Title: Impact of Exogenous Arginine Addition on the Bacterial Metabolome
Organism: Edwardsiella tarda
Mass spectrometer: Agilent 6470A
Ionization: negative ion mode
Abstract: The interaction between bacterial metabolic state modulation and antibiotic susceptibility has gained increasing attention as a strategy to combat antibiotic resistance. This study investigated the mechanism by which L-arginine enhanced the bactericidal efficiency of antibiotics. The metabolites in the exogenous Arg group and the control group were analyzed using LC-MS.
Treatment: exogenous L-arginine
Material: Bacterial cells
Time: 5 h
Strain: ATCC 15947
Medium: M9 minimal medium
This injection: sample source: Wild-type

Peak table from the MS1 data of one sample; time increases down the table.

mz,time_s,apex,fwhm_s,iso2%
898.253,297,4.1e5,4,-
806.235,298,3.0e6,5,-
647.232,298,2.3e6,5,-
665.243,298,1.8e6,6,9
433.568,298,7.5e5,6,-
817.226,298,6.9e5,5,-
510.592,298,5.4e5,5,-
669.214,298,4.3e5,5,-
190.017,298,3.5e5,4,-
1203.426,298,2.8e6,4,-
144.991,298,2.0e6,51,-
522.598,298,1.8e6,5,-
725.208,298,1.7e6,5,-
783.282,298,7.9e5,4,-
132.549,298,6.3e5,4,-
132.494,298,5.5e5,4,-
736.198,298,5.1e5,5,-
132.605,298,3.8e5,4,-
113.007,298,3.4e5,19,-
679.258,299,1.6e6,5,-
382.550,299,5.6e5,13,-
646.259,299,5.6e5,4,-
488.747,299,4.9e5,4,-
774.209,299,4.6e5,4,-
495.100,299,3.9e5,5,-
752.227,300,2.1e6,4,9
567.153,300,9.4e5,5,-
185.006,300,5.0e5,22,-
601.201,301,2.4e6,4,-
686.142,301,8.0e5,6,-
506.182,301,4.0e5,3,-
1475.528,301,3.9e5,3,-
1237.919,301,3.6e5,4,-
134.995,301,2.5e6,5,-
303.485,301,1.9e6,5,-
1232.411,301,1.9e6,5,-
303.360,301,1.8e6,5,-
1239.892,301,1.4e6,5,-
303.610,301,1.2e6,5,-
136.104,301,1.1e6,4,-
1263.403,301,1.1e6,5,-
135.050,301,1.0e6,4,-
136.049,301,9.3e5,4,-
815.952,301,8.7e5,5,-
303.371,301,6.7e5,4,-
136.160,301,6.6e5,4,-
303.735,301,6.6e5,4,-
1237.429,301,6.4e5,5,-
303.496,301,6.2e5,5,-
563.102,301,6.1e5,5,-
1205.939,301,5.3e5,4,-
1215.110,301,5.0e5,4,-
303.622,301,4.4e5,5,-
1250.882,301,4.2e5,4,-
781.366,301,3.9e5,4,-
485.564,301,3.7e5,7,-
136.216,301,3.5e5,4,-
1214.523,302,1.2e6,4,-
1243.405,302,6.0e5,5,-
1213.227,302,4.9e5,4,-
1226.704,302,4.9e5,4,-
1219.185,302,3.5e5,3,-
645.765,302,3.3e5,4,-
1236.925,302,1.6e6,5,-
869.451,302,5.8e5,4,-
126.904,302,5.2e5,6,-
1214.277,302,4.6e5,5,-
547.063,302,4.3e5,4,-
555.716,302,4.2e5,4,-
561.714,302,3.5e5,4,-
1236.422,303,3.0e6,5,-
1269.414,303,8.4e5,5,-
590.771,303,6.0e5,4,-
492.572,303,4.4e5,6,-
181.050,303,4.2e5,4,-
1496.048,304,1.7e6,5,-
997.028,304,5.6e5,4,-
202.997,304,4.3e5,32,-
561.540,304,4.2e5,23,-
107.049,304,1.1e6,9,-
472.667,304,3.7e5,4,-
247.022,305,1.3e6,8,-
194.045,305,1.2e6,7,-
942.358,305,7.1e5,4,-
459.683,305,4.5e5,4,-
611.258,305,3.9e5,4,-
739.277,306,1.3e6,4,-
698.774,306,1.3e6,4,-
540.597,306,6.8e5,6,-
535.084,306,6.4e5,14,-
920.875,306,5.5e5,5,-
517.600,306,5.5e5,4,-
138.055,306,3.5e5,5,-
761.259,306,3.5e5,3,-
1011.033,306,2.6e6,5,-
376.087,306,1.0e6,5,-
597.234,306,1.0e6,4,-
392.146,306,9.6e5,4,-
419.193,306,6.5e5,4,-
422.093,306,4.3e5,5,-
168.618,306,3.8e5,2,-
551.163,307,1.0e6,4,-
382.100,307,6.7e5,4,-
1018.359,307,5.5e5,5,-
616.175,307,3.9e5,4,-
479.178,307,1.6e6,4,-
324.094,307,4.2e5,6,-
131.034,308,1.8e6,6,-
267.110,308,1.6e6,4,-
153.018,308,1.2e6,4,-
223.119,308,4.7e5,4,-
112.989,308,4.6e5,11,-
808.120,309,3.8e5,6,-
414.546,309,3.8e5,6,-
264.074,309,1.1e6,4,-
323.088,309,7.2e5,7,-
493.241,309,5.8e5,4,-
336.095,309,5.2e5,9,-
226.965,309,3.5e5,26,-
392.113,309,3.3e5,4,-
112.986,310,1.7e6,9,-
450.163,310,9.3e5,4,-
731.170,310,7.1e5,6,-
911.462,310,3.8e5,4,-
505.109,310,2.9e6,5,-
368.121,310,2.5e6,4,-
750.136,310,1.6e6,5,-
204.052,310,8.2e5,10,-
310.931,310,5.4e5,31,-
979.478,310,3.8e5,4,-
129.975,310,3.7e5,22,-
784.152,311,3.3e6,4,9
677.253,311,1.6e6,4,-
806.134,311,4.9e5,4,-
139.003,311,4.3e5,30,-
281.025,312,1.4e6,4,-
716.323,312,8.4e5,4,-
737.312,312,6.7e5,4,-
781.065,312,5.2e5,12,-
671.343,312,5.1e5,4,-
220.047,312,4.3e5,4,-
646.271,312,4.0e5,4,-
920.462,312,3.6e5,4,-
389.052,312,3.5e5,4,-
635.281,312,2.4e6,4,-
803.397,312,1.2e6,4,-
429.110,312,6.7e5,4,-
588.264,312,6.3e5,4,-
464.278,312,6.1e5,18,-
496.155,312,5.0e5,4,-
862.035,312,4.5e5,12,-
691.290,312,4.1e5,4,-
279.098,312,3.9e5,4,-
806.419,312,3.5e5,3,-
279.085,312,3.3e5,3,-
234.063,313,8.7e5,5,-
422.157,313,5.1e5,4,-
203.056,313,3.4e5,8,-
981.551,313,3.4e5,3,-
330.157,314,2.8e6,4,-
229.033,314,1.1e6,6,-
573.782,314,7.7e5,4,-
187.060,314,7.0e5,6,-
293.151,314,5.5e5,5,-
518.262,314,4.7e5,4,-
157.010,314,4.6e5,25,-
352.139,314,3.7e5,4,-
126.055,314,3.5e5,4,-
161.045,314,3.0e6,6,-
236.079,314,2.1e6,4,-
408.178,314,1.6e6,4,-
875.392,314,7.5e5,4,-
173.071,314,4.5e5,3,-
181.011,314,3.7e5,22,-
815.392,314,3.4e5,4,-
636.809,315,5.0e5,4,-
746.376,315,3.8e5,4,-
606.327,315,3.6e5,3,-
458.157,315,3.4e5,4,-
446.168,315,1.1e6,6,-
411.127,315,9.9e5,4,-
376.188,315,5.2e5,6,-
681.365,315,4.9e5,4,-
780.439,316,1.2e6,4,-
659.302,316,6.6e5,4,-
436.109,316,6.2e5,4,-
638.284,316,6.1e5,4,-
792.392,316,5.9e5,4,-
429.013,316,5.0e5,15,-
514.287,316,4.6e5,3,-
854.061,316,4.5e5,5,-
658.379,316,3.8e5,4,-
598.249,316,3.7e5,4,-
219.087,316,3.6e5,4,-
804.356,317,1.9e6,4,-
861.032,317,1.4e6,14,-
832.079,317,1.3e6,5,-
850.090,317,7.3e5,5,-
237.135,317,6.1e5,4,-
826.338,317,4.9e5,4,-
